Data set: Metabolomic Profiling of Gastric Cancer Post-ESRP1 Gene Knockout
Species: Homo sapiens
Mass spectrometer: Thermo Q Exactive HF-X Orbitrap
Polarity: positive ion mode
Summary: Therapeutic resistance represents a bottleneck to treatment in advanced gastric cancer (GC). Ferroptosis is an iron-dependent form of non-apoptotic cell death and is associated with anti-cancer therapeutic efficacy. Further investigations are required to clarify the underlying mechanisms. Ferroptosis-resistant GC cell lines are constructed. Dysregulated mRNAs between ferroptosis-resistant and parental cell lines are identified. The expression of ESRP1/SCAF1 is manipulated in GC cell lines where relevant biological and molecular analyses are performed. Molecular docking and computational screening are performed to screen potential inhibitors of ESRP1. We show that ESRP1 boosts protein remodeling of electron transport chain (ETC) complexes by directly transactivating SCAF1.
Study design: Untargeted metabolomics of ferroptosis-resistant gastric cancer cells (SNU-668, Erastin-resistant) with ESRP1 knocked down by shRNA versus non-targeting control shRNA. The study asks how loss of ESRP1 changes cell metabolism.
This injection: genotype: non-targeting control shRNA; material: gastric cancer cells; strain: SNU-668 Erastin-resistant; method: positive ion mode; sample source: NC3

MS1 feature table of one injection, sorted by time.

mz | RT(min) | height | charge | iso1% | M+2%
95.0476 | 5.72 | 1.8e6 | - | - | -
154.0360 | 5.72 | 1.6e6 | - | - | -
158.0660 | 5.72 | 1.0e6 | - | - | -
88.0220 | 5.72 | 9.6e5 | - | - | -
151.0020 | 5.72 | 9.2e5 | - | - | -
142.0348 | 5.72 | 8.2e5 | - | - | -
190.0975 | 5.72 | 2.1e6 | - | - | -
223.0922 | 5.72 | 1.1e6 | - | - | -
94.0650 | 5.72 | 8.8e5 | - | - | -
218.1206 | 5.73 | 8.7e5 | - | - | -
636.3872 | 5.74 | 8.2e5 | - | - | -
485.2942 | 5.74 | 7.8e5 | - | - | -
265.1641 | 5.75 | 2.3e6 | - | - | -
503.3047 | 5.75 | 1.2e6 | - | - | -
459.2784 | 5.75 | 9.8e5 | - | - | -
638.3879 | 5.75 | 8.9e5 | - | - | -
529.3205 | 5.75 | 7.9e5 | - | - | -
221.1380 | 5.75 | 2.3e6 | - | - | -
177.1120 | 5.75 | 2.2e6 | - | - | -
591.3574 | 5.75 | 1.9e6 | - | - | -
243.1511 | 5.75 | 1.6e6 | - | - | -
397.2425 | 5.75 | 1.1e6 | - | - | -
133.0859 | 5.76 | 1.8e6 | - | - | -
547.3313 | 5.76 | 1.7e6 | - | - | -
309.1902 | 5.76 | 1.5e6 | - | - | -
441.2684 | 5.77 | 1.1e6 | - | - | -
582.3526 | 5.77 | 1.0e6 | - | - | -
345.2374 | 5.78 | 3.2e6 | - | - | -
199.1251 | 5.78 | 9.3e5 | - | - | -
122.0576 | 5.78 | 8.6e5 | - | - | -
623.3776 | 5.79 | 1.5e6 | - | - | -
614.3717 | 5.79 | 1.2e6 | - | - | -
679.4098 | 5.79 | 1.2e6 | - | - | -
278.0118 | 5.82 | 9.5e5 | - | - | -
168.0252 | 5.82 | 3.6e6 | - | - | -
92.0529 | 5.82 | 2.0e6 | - | - | -
239.1486 | 5.82 | 1.9e6 | - | - | -
167.9935 | 5.82 | 1.4e6 | - | - | -
673.4093 | 5.82 | 1.1e6 | - | - | -
142.0532 | 5.82 | 1.0e6 | - | - | -
130.0738 | 5.82 | 9.4e5 | - | - | -
141.0562 | 5.82 | 8.4e5 | - | - | -
187.1261 | 5.83 | 1.4e7 | 1 | 10 | -
202.0645 | 5.83 | 1.4e6 | - | - | -
170.0236 | 5.83 | 1.2e6 | - | - | -
170.0576 | 5.83 | 8.7e5 | - | - | -
113.0762 | 5.84 | 1.0e6 | - | - | -
340.2586 | 5.85 | 4.3e6 | - | - | -
214.1798 | 5.85 | 1.4e6 | - | - | -
142.0071 | 5.85 | 1.3e6 | - | - | -
216.1591 | 5.85 | 1.1e6 | - | - | -
112.5660 | 5.85 | 9.3e5 | - | - | -
276.0143 | 5.86 | 4.6e6 | - | - | -
455.3203 | 5.86 | 4.1e6 | 1 | 34 | -
224.1278 | 5.86 | 9.2e5 | - | - | -
143.0035 | 5.86 | 4.4e6 | - | - | -
265.9855 | 5.86 | 3.5e6 | 1 | 27 | -
159.0864 | 5.86 | 2.9e6 | - | - | -
232.1210 | 5.86 | 1.5e6 | - | - | -
283.0193 | 5.86 | 1.5e6 | - | - | -
291.0072 | 5.86 | 1.3e6 | - | - | -
231.1252 | 5.86 | 1.0e6 | - | - | -
141.0063 | 5.87 | 1.2e7 | - | - | -
140.0555 | 5.87 | 7.5e6 | - | - | -
244.9575 | 5.87 | 2.5e6 | - | - | -
222.0918 | 5.87 | 2.4e6 | - | - | -
200.1129 | 5.87 | 2.3e6 | - | - | -
228.0826 | 5.87 | 1.9e6 | - | - | -
140.0248 | 5.87 | 1.3e6 | - | - | -
210.1279 | 5.87 | 1.3e6 | - | - | -
264.9895 | 5.87 | 1.2e6 | - | - | -
158.0661 | 5.87 | 8.8e5 | - | - | -
227.1749 | 5.88 | 3.5e6 | - | - | -
295.0453 | 5.88 | 2.0e6 | - | - | -
453.3423 | 5.88 | 1.9e6 | - | - | -
341.2624 | 5.88 | 1.1e6 | - | - | -
301.0360 | 5.88 | 1.1e6 | - | - | -
207.1074 | 5.88 | 9.0e5 | - | - | -
87.0445 | 5.88 | 9.0e5 | - | - | -
246.9547 | 5.89 | 2.2e6 | - | - | -
204.1261 | 5.89 | 1.2e6 | - | - | -
227.1251 | 5.89 | 8.8e5 | - | - | -
282.0051 | 5.89 | 7.9e5 | - | - | -
163.1327 | 5.89 | 7.9e5 | - | - | -
183.0976 | 5.90 | 1.4e7 | 1 | 20 | -
211.0924 | 5.90 | 1.3e7 | - | - | -
94.5471 | 5.90 | 1.2e7 | - | - | -
230.1233 | 5.90 | 8.4e6 | - | - | -
202.1285 | 5.90 | 8.3e6 | - | - | -
138.0273 | 5.90 | 6.0e6 | - | - | -
182.0327 | 5.90 | 5.6e6 | - | - | -
94.5439 | 5.90 | 2.5e6 | - | - | -
213.0900 | 5.90 | 1.9e6 | - | - | -
179.0538 | 5.90 | 1.2e6 | - | - | -
474.3526 | 5.90 | 1.1e6 | - | - | -
217.1156 | 5.90 | 9.5e5 | - | - | -
129.1274 | 5.90 | 8.1e5 | - | - | -
164.0666 | 5.90 | 5.4e6 | 1 | 12 | -
192.0615 | 5.90 | 4.2e6 | - | - | -
187.0561 | 5.90 | 2.4e6 | - | - | -
198.0847 | 5.90 | 2.0e6 | - | - | -
94.0489 | 5.90 | 1.5e6 | - | - | -
221.1594 | 5.90 | 1.4e6 | - | - | -
267.9828 | 5.90 | 1.2e6 | - | - | -
181.1069 | 5.90 | 9.7e5 | - | - | -
179.0682 | 5.90 | 8.6e5 | - | - | -
269.2007 | 5.91 | 4.3e6 | 1 | 21 | -
551.3179 | 5.91 | 2.9e6 | - | - | -
84.0841 | 5.91 | 2.8e6 | - | - | -
184.1181 | 5.91 | 1.6e6 | - | - | -
141.0562 | 5.91 | 9.5e5 | - | - | -
84.0380 | 5.91 | 8.7e5 | - | - | -
125.1122 | 5.91 | 7.9e5 | - | - | -
290.2683 | 5.92 | 1.4e7 | 1 | 18 | -
513.3621 | 5.92 | 4.4e6 | 1 | 30 | -
263.9884 | 5.92 | 3.7e6 | - | - | -
334.2943 | 5.92 | 2.9e6 | - | - | -
268.1695 | 5.92 | 1.6e6 | - | - | -
84.0680 | 5.92 | 1.2e6 | - | - | -
268.1929 | 5.92 | 1.1e6 | - | - | -
494.2794 | 5.92 | 8.8e5 | - | - | -
201.0637 | 5.93 | 1.1e7 | - | - | -
116.1435 | 5.93 | 8.2e6 | - | - | -
220.0946 | 5.93 | 6.0e6 | - | - | -
447.2918 | 5.93 | 1.9e6 | - | - | -
357.2199 | 5.93 | 1.6e6 | - | - | -
442.3364 | 5.93 | 1.4e6 | - | - | -
285.0166 | 5.93 | 1.4e6 | - | - | -
355.5963 | 5.93 | 1.2e6 | - | - | -
181.0820 | 5.93 | 1.2e6 | - | - | -
228.2320 | 5.93 | 1.0e6 | - | - | -
183.0335 | 5.93 | 9.1e5 | - | - | -
267.1851 | 5.93 | 8.3e5 | - | - | -
161.0379 | 5.93 | 8.3e5 | - | - | -
214.1798 | 5.93 | 1.6e6 | - | - | -
249.1546 | 5.93 | 1.2e6 | - | - | -
148.0967 | 5.93 | 9.5e5 | - | - | -
203.0608 | 5.94 | 5.3e6 | - | - | -
184.0300 | 5.94 | 3.1e6 | - | - | -
202.2162 | 5.94 | 2.2e6 | - | - | -
130.0862 | 5.94 | 1.6e6 | - | - | -
106.0865 | 5.94 | 8.6e5 | - | - | -
144.1381 | 5.95 | 7.2e6 | - | - | -
355.0951 | 5.95 | 2.9e6 | 1 | 26 | -
185.0952 | 5.95 | 2.1e6 | - | - | -
236.0306 | 5.95 | 1.6e6 | - | - | -
398.2045 | 5.95 | 1.6e6 | - | - | -
225.1450 | 5.95 | 1.1e6 | - | - | -
425.2235 | 5.95 | 1.1e6 | - | - | -
209.0517 | 5.95 | 9.6e5 | - | - | -
83.5396 | 5.95 | 9.0e5 | - | - | -
141.1133 | 5.95 | 8.3e5 | - | - | -
79.0547 | 5.95 | 8.3e5 | - | - | -
232.1361 | 5.96 | 3.7e6 | - | - | -
171.1490 | 5.96 | 1.7e6 | - | - | -
375.6083 | 5.96 | 1.2e6 | - | - | -
94.0653 | 5.96 | 1.0e6 | - | - | -
139.0280 | 5.96 | 9.9e5 | - | - | -
113.1075 | 5.96 | 9.8e5 | - | - | -
177.1272 | 5.96 | 8.9e5 | - | - | -
687.2139 | 5.97 | 1.1e7 | 1 | 48 | 16
226.1798 | 5.97 | 5.3e6 | - | - | -
382.1536 | 5.97 | 3.8e6 | - | - | -
359.2355 | 5.97 | 2.1e6 | - | - | -
266.1722 | 5.97 | 1.7e6 | - | - | -
353.1157 | 5.97 | 1.4e6 | - | - | -
182.1537 | 5.97 | 1.4e6 | - | - | -
709.1880 | 5.97 | 1.3e6 | - | - | -
198.1850 | 5.97 | 1.0e6 | - | - | -
160.0425 | 5.97 | 8.3e5 | - | - | -
588.4303 | 5.97 | 1.1e7 | 1 | 24 | -
244.1903 | 5.97 | 2.9e6 | - | - | -
593.3862 | 5.98 | 5.9e6 | 1 | 30 | -
199.1802 | 5.98 | 4.2e6 | - | - | -
241.1331 | 5.98 | 1.7e6 | - | - | -
571.4040 | 5.98 | 1.5e6 | - | - | -
309.1262 | 5.98 | 1.1e6 | - | - | -
102.1087 | 5.98 | 8.2e5 | - | - | -
346.1491 | 5.99 | 1.2e7 | 1 | 27 | 15
467.1542 | 5.99 | 8.5e6 | 1 | 34 | -
191.0700 | 5.99 | 7.3e6 | - | - | -
291.0706 | 5.99 | 6.7e6 | 1 | 21 | -
164.0630 | 5.99 | 6.6e6 | - | - | -
327.1182 | 5.99 | 6.5e6 | 1 | 21 | -
332.0972 | 5.99 | 5.9e6 | 1 | 22 | -
227.0661 | 5.99 | 5.3e6 | - | - | -
246.0970 | 5.99 | 4.6e6 | - | - | -
147.5397 | 5.99 | 4.6e6 | - | - | -
351.1280 | 5.99 | 4.6e6 | - | - | -
365.1802 | 5.99 | 4.4e6 | 1 | 40 | -
136.0318 | 5.99 | 4.0e6 | - | - | -
121.0285 | 5.99 | 3.9e6 | - | - | -
286.0918 | 5.99 | 3.8e6 | - | - | -
167.0337 | 5.99 | 3.6e6 | - | - | -
190.0496 | 5.99 | 3.0e6 | - | - | -
267.0597 | 5.99 | 2.9e6 | - | - | -
84.0783 | 5.99 | 2.9e6 | - | - | -
205.0856 | 5.99 | 2.8e6 | - | - | -
304.1023 | 5.99 | 2.8e6 | - | - | -
305.1226 | 5.99 | 2.5e6 | - | - | -
309.0812 | 5.99 | 1.7e6 | - | - | -
489.1352 | 5.99 | 1.7e6 | - | - | -
260.1127 | 5.99 | 1.6e6 | - | - | -
261.0518 | 6.00 | 3.0e6 | - | - | -
157.0583 | 6.00 | 2.1e6 | - | - | -
344.0503 | 6.00 | 1.8e6 | - | - | -
283.0337 | 6.00 | 1.6e6 | - | - | -
500.3782 | 6.00 | 1.6e6 | - | - | -
363.0812 | 6.00 | 1.4e6 | - | - | -
460.2683 | 6.00 | 1.3e6 | - | - | -
323.1333 | 6.00 | 1.2e6 | - | - | -
320.1701 | 6.00 | 1.2e6 | - | - | -
290.0866 | 6.00 | 1.2e6 | - | - | -
255.1559 | 6.00 | 1.1e6 | - | - | -
228.1955 | 6.00 | 1.2e7 | 1 | 20 | -
417.2773 | 6.00 | 2.3e6 | - | - | -
505.3335 | 6.00 | 1.4e6 | - | - | -
211.1690 | 6.00 | 9.0e5 | - | - | -
319.1509 | 6.00 | 8.6e5 | - | - | -
279.0927 | 6.01 | 1.4e7 | 1 | 17 | 25
95.0442 | 6.01 | 1.4e7 | - | - | -
250.1772 | 6.01 | 3.3e6 | - | - | -
211.1803 | 6.01 | 2.9e6 | - | - | -
406.3515 | 6.01 | 2.8e6 | - | - | -
210.1486 | 6.01 | 1.5e6 | - | - | -
214.1675 | 6.01 | 1.3e6 | - | - | -
301.0746 | 6.01 | 1.3e6 | - | - | -
350.2531 | 6.01 | 1.0e6 | - | - | -
167.1541 | 6.01 | 9.9e5 | - | - | -
242.2110 | 6.02 | 4.4e6 | - | - | -
193.6542 | 6.02 | 3.2e6 | - | - | -
255.6202 | 6.02 | 2.3e6 | - | - | -
206.0769 | 6.02 | 1.6e6 | - | - | -
151.0724 | 6.02 | 1.3e6 | - | - | -
145.0497 | 6.02 | 1.2e6 | - | - | -
455.1539 | 6.03 | 1.3e7 | 1 | 39 | 13
488.2633 | 6.03 | 9.7e6 | 1 | 36 | -
91.0546 | 6.03 | 9.7e6 | - | - | -
205.0782 | 6.03 | 9.2e6 | - | - | -
118.0652 | 6.03 | 6.7e6 | - | - | -
225.5914 | 6.03 | 5.5e6 | 2 | 39 | -
445.1254 | 6.03 | 4.6e6 | 1 | 39 | 56
369.1687 | 6.03 | 4.5e6 | - | - | -
205.5796 | 6.03 | 4.3e6 | - | - | -
474.2842 | 6.03 | 3.6e6 | 1 | 41 | -
93.0702 | 6.03 | 3.0e6 | - | - | -
246.1045 | 6.03 | 2.8e6 | - | - | -
646.4717 | 6.03 | 2.4e6 | - | - | -
119.0492 | 6.03 | 2.0e6 | - | - | -
466.2211 | 6.03 | 1.8e6 | - | - | -
651.4272 | 6.03 | 1.7e6 | - | - | -
488.2988 | 6.03 | 1.5e6 | - | - | -
505.1825 | 6.03 | 1.1e6 | - | - | -
89.0713 | 6.03 | 1.1e6 | - | - | -
112.0182 | 6.03 | 8.3e5 | - | - | -
272.2578 | 6.04 | 6.1e6 | 1 | 25 | 62
398.1642 | 6.04 | 5.6e6 | 2 | 44 | -
234.5967 | 6.04 | 4.3e6 | - | - | -
165.5628 | 6.04 | 3.1e6 | - | - | -
215.1574 | 6.04 | 2.9e6 | - | - | -
166.0861 | 6.04 | 2.9e6 | - | - | -
95.0494 | 6.04 | 2.3e6 | - | - | -
214.0835 | 6.04 | 1.9e6 | - | - | -
129.0546 | 6.04 | 1.3e6 | - | - | -
163.1115 | 6.04 | 1.3e6 | - | - | -
282.2693 | 6.04 | 1.2e6 | - | - | -
558.4202 | 6.04 | 1.1e6 | - | - | -
441.0678 | 6.04 | 1.1e6 | - | - | -
123.0554 | 6.04 | 8.8e5 | - | - | -
113.0598 | 6.04 | 8.4e5 | - | - | -
343.1144 | 6.04 | 1.7e6 | - | - | -
226.1222 | 6.04 | 1.4e6 | - | - | -
249.1120 | 6.04 | 1.1e6 | - | - | -
241.1137 | 6.04 | 1.0e6 | - | - | -
327.1406 | 6.05 | 1.0e7 | - | - | -
290.2683 | 6.05 | 9.5e6 | 1 | 21 | -
305.1586 | 6.05 | 4.6e6 | - | - | -
270.3148 | 6.05 | 2.8e6 | - | - | -
414.2140 | 6.05 | 2.3e6 | - | - | -
214.2526 | 6.05 | 2.2e6 | - | - | -
200.2370 | 6.05 | 2.0e6 | - | - | -
373.1333 | 6.05 | 1.8e6 | - | - | -
94.0655 | 6.05 | 1.5e6 | - | - | -
474.3529 | 6.05 | 8.8e5 | - | - | -
477.3786 | 6.06 | 1.2e7 | 1 | 27 | -
393.2849 | 6.06 | 1.2e7 | 1 | 20 | -
398.2403 | 6.06 | 1.0e7 | 1 | 27 | -
463.3631 | 6.06 | 6.6e6 | 1 | 30 | -
477.3427 | 6.06 | 6.0e6 | - | - | -
227.1572 | 6.06 | 1.3e6 | - | - | -
244.2629 | 6.07 | 8.6e6 | 1 | 20 | -
415.3085 | 6.07 | 4.2e6 | - | - | -
329.0043 | 6.07 | 1.4e6 | - | - | -
332.3151 | 6.07 | 1.4e6 | - | - | -
286.3097 | 6.07 | 2.6e6 | - | - | -
286.2733 | 6.07 | 2.5e6 | - | - | -
96.9221 | 6.07 | 1.5e6 | - | - | -
84.0879 | 6.07 | 1.4e6 | - | - | -
172.1330 | 6.07 | 1.2e6 | - | - | -
83.0608 | 6.08 | 5.2e6 | - | - | -
102.1470 | 6.08 | 1.2e6 | - | - | -
280.1618 | 6.08 | 8.8e5 | - | - | -
219.0937 | 6.09 | 1.4e7 | 2 | 38 | -
239.6070 | 6.09 | 7.7e6 | 2 | 38 | -
104.0624 | 6.09 | 3.7e6 | - | - | -
103.0544 | 6.09 | 3.6e6 | - | - | -
248.6121 | 6.09 | 3.6e6 | - | - | -
115.0544 | 6.09 | 3.5e6 | - | - | -
260.1202 | 6.09 | 3.2e6 | 2 | 51 | -
133.0646 | 6.09 | 3.2e6 | - | - | -
269.6354 | 6.09 | 3.0e6 | 2 | 39 | -
228.0989 | 6.09 | 2.7e6 | - | - | -
177.1272 | 6.09 | 2.5e6 | - | - | -
79.0758 | 6.09 | 2.4e6 | - | - | -
85.0782 | 6.09 | 2.2e6 | - | - | -
533.2133 | 6.09 | 1.6e6 | - | - | -
212.2370 | 6.09 | 1.5e6 | - | - | -
357.2668 | 6.09 | 1.3e6 | - | - | -
426.1950 | 6.10 | 1.4e7 | 2 | 68 | -
483.1851 | 6.10 | 1.3e7 | 1 | 44 | 17
846.4412 | 6.10 | 9.8e6 | 1 | 46 | 13
516.3283 | 6.10 | 7.0e6 | 1 | 33 | -
473.1562 | 6.10 | 6.9e6 | 1 | 36 | 50
295.1169 | 6.10 | 6.8e6 | - | - | -
494.2525 | 6.10 | 6.6e6 | 1 | 37 | -
397.1999 | 6.10 | 6.2e6 | 1 | 33 | -
851.3959 | 6.10 | 6.2e6 | 1 | 60 | -
531.2728 | 6.10 | 3.3e6 | - | - | -
500.1751 | 6.10 | 2.9e6 | - | - | -
370.2944 | 6.10 | 2.4e6 | - | - | -
633.2971 | 6.10 | 2.3e6 | - | - | -
172.5706 | 6.10 | 2.2e6 | - | - | -
263.1273 | 6.10 | 1.7e6 | - | - | -
83.0496 | 6.10 | 1.7e6 | - | - | -
111.0442 | 6.10 | 1.6e6 | - | - | -
103.8009 | 6.10 | 1.6e6 | - | - | -
511.1241 | 6.10 | 1.6e6 | - | - | -
235.0686 | 6.10 | 1.5e6 | - | - | -
147.0650 | 6.10 | 1.4e6 | - | - | -
163.1114 | 6.10 | 9.8e5 | - | - | -
130.0498 | 6.10 | 8.1e5 | - | - | -
502.3148 | 6.11 | 1.2e7 | 1 | 36 | -
83.0860 | 6.11 | 8.7e6 | - | - | -
390.3568 | 6.11 | 7.5e6 | 1 | 27 | -
117.0700 | 6.11 | 4.4e6 | - | - | -
495.1521 | 6.11 | 4.1e6 | - | - | -
867.3698 | 6.11 | 3.3e6 | 1 | 47 | -
299.1482 | 6.11 | 2.2e6 | - | - | -
458.2525 | 6.11 | 2.1e6 | - | - | -
255.5818 | 6.11 | 1.4e6 | - | - | -
303.0567 | 6.11 | 1.2e6 | - | - | -
106.0653 | 6.11 | 1.0e6 | - | - | -
103.8028 | 6.11 | 9.7e5 | - | - | -
85.1016 | 6.11 | 4.2e6 | - | - | -
182.0090 | 6.11 | 3.3e6 | - | - | -
154.9901 | 6.11 | 1.7e6 | - | - | -
505.1063 | 6.11 | 1.2e6 | - | - | -
113.0599 | 6.12 | 9.6e5 | - | - | -
446.2525 | 6.13 | 6.2e6 | 1 | 29 | -
182.9849 | 6.13 | 5.4e6 | - | - | -
405.2093 | 6.13 | 1.7e6 | - | - | -
267.1221 | 6.13 | 1.6e6 | - | - | -
447.2917 | 6.13 | 1.4e6 | - | - | -
555.3165 | 6.13 | 1.1e6 | - | - | -
270.2421 | 6.13 | 1.1e6 | - | - | -
258.2786 | 6.14 | 6.3e6 | - | - | -
184.1693 | 6.14 | 2.9e6 | - | - | -
476.3144 | 6.14 | 2.6e6 | - | - | -
473.2631 | 6.14 | 1.4e6 | - | - | -
141.9585 | 6.14 | 1.3e6 | - | - | -
79.0547 | 6.14 | 1.2e6 | - | - | -
241.1729 | 6.15 | 1.0e7 | 1 | 15 | -
451.2746 | 6.15 | 7.1e6 | 1 | 25 | -
493.2588 | 6.15 | 3.1e6 | - | - | -
395.3087 | 6.15 | 3.1e6 | - | - | -
260.1674 | 6.15 | 2.7e6 | - | - | -
98.5123 | 6.15 | 2.4e6 | - | - | -
170.0962 | 6.15 | 1.8e6 | - | - | -
376.2918 | 6.15 | 1.8e6 | - | - | -
509.2338 | 6.15 | 1.7e6 | - | - | -
341.2768 | 6.15 | 1.6e6 | - | - | -
579.0906 | 6.15 | 1.2e6 | - | - | -
79.0421 | 6.15 | 1.2e6 | - | - | -
398.3255 | 6.15 | 1.3e7 | 1 | 27 | -
495.3455 | 6.15 | 2.2e6 | - | - | -
475.3234 | 6.15 | 1.8e6 | - | - | -
268.2629 | 6.15 | 1.1e6 | - | - | -
416.3360 | 6.16 | 1.9e6 | - | - | -
272.2943 | 6.16 | 1.6e6 | - | - | -
357.2236 | 6.16 | 1.4e6 | - | - | -
148.0966 | 6.16 | 9.6e5 | - | - | -
386.3254 | 6.17 | 4.5e6 | - | - | -
172.9561 | 6.17 | 2.7e6 | - | - | -
94.5472 | 6.17 | 1.4e6 | - | - | -
174.9531 | 6.17 | 1.1e6 | - | - | -
354.3359 | 6.17 | 1.0e6 | - | - | -
156.0105 | 6.17 | 9.2e5 | - | - | -
759.5708 | 6.17 | 8.8e5 | - | - | -
327.2131 | 6.18 | 5.3e6 | - | - | -
457.2760 | 6.18 | 4.8e6 | 1 | 27 | -
